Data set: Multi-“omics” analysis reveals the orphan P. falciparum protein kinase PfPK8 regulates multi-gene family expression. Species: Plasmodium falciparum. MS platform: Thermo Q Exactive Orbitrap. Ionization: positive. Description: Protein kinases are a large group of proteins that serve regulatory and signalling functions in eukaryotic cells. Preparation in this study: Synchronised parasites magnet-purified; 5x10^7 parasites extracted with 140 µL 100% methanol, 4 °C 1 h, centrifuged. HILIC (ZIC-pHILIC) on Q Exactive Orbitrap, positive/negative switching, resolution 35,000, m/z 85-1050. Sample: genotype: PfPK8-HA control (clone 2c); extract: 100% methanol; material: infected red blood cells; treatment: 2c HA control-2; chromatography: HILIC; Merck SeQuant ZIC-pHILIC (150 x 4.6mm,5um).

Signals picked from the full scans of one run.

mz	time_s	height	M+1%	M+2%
166.062	893	3.2e5	-	-
641.738	893	2.3e5	-	-
483.150	894	8.8e5	-	-
104.107	894	7.3e5	-	-
148.589	895	4.2e5	-	-
184.036	897	5.2e5	-	-
412.796	897	4.0e5	-	-
296.172	897	3.4e5	-	-
147.055	898	1.0e6	-	-
409.122	898	5.6e5	-	-
471.111	898	4.4e5	-	-
530.091	898	4.3e5	-	-
651.163	898	1.8e5	-	-
330.142	898	1.3e6	-	-
101.071	899	1.3e6	-	-
293.145	899	1.0e6	-	-
304.161	899	7.1e5	-	-
147.123	899	7.0e5	-	-
349.265	899	4.7e5	-	-
348.257	899	4.2e5	-	-
352.124	899	3.7e5	-	-
131.047	899	2.4e5	-	-
171.077	899	1.3e5	-	-
468.100	900	4.1e5	-	-
299.712	900	3.8e5	-	-
224.128	900	3.2e5	-	-
277.229	901	7.4e5	-	-
340.303	901	5.5e5	-	-
177.100	901	4.1e5	-	-
231.170	901	3.5e5	-	-
130.087	901	3.1e5	-	-
102.055	901	2.6e5	-	-
244.154	901	1.6e5	-	-
331.254	902	1.2e6	45	-
519.113	902	9.5e5	33	-
130.066	902	5.4e5	-	-
614.138	902	4.8e5	-	-
299.220	902	3.7e5	-	-
227.677	902	3.1e5	-	-
130.032	902	2.0e5	-	-
232.154	902	1.2e5	-	-
169.058	903	4.9e5	-	-
616.176	903	4.6e5	-	-
518.130	903	3.8e5	-	-
156.090	903	2.4e5	-	-
377.166	904	1.1e6	22	-
276.119	904	4.6e5	-	-
526.373	904	3.1e5	-	-
453.054	904	2.8e5	-	-
395.106	904	2.5e5	-	-
169.086	904	2.2e5	-	-
157.074	904	2.0e5	-	-
156.061	904	1.5e5	-	-
343.307	905	2.9e5	-	-
629.323	905	2.1e5	-	-
124.087	905	2.1e5	-	-
495.123	905	2.1e5	-	-
100.112	905	2.1e5	-	-
444.174	906	6.3e5	-	-
308.064	906	5.6e5	-	-
323.145	906	3.6e5	-	-
413.790	906	3.6e5	-	-
427.231	906	3.1e5	-	-
766.111	906	2.2e5	-	-
124.039	906	2.1e5	-	-
279.003	906	1.7e5	-	-
335.064	907	1.3e6	-	-
661.163	907	2.9e5	-	-
566.138	907	2.5e5	-	-
421.156	907	2.5e5	-	-
213.178	907	1.7e5	-	-
684.094	907	1.5e5	-	-
709.065	908	1.7e5	-	-
296.029	909	1.3e6	-	-
264.040	909	2.9e5	-	-
407.141	909	2.2e5	-	-
261.155	909	1.8e5	-	-
452.359	909	1.7e5	-	-
373.254	909	1.3e5	-	-
378.071	910	9.8e5	-	-
361.183	910	9.4e5	-	-
442.185	910	7.1e5	16	-
112.050	910	6.7e5	-	-
579.145	910	6.0e5	24	-
532.120	910	4.8e5	21	-
137.045	910	4.0e5	-	-
87.055	910	3.9e5	-	-
360.060	910	3.3e5	-	-
386.113	910	2.7e5	-	-
461.188	910	2.7e5	-	-
349.264	910	2.7e5	-	-
198.149	910	2.6e5	-	-
156.064	910	2.4e5	-	-
213.048	910	2.1e5	-	-
277.731	910	1.7e5	-	-
97.029	910	1.6e5	-	-
509.092	910	1.5e5	-	-
481.108	911	8.7e5	-	-
363.151	911	6.2e5	29	-
116.034	911	5.4e5	-	-
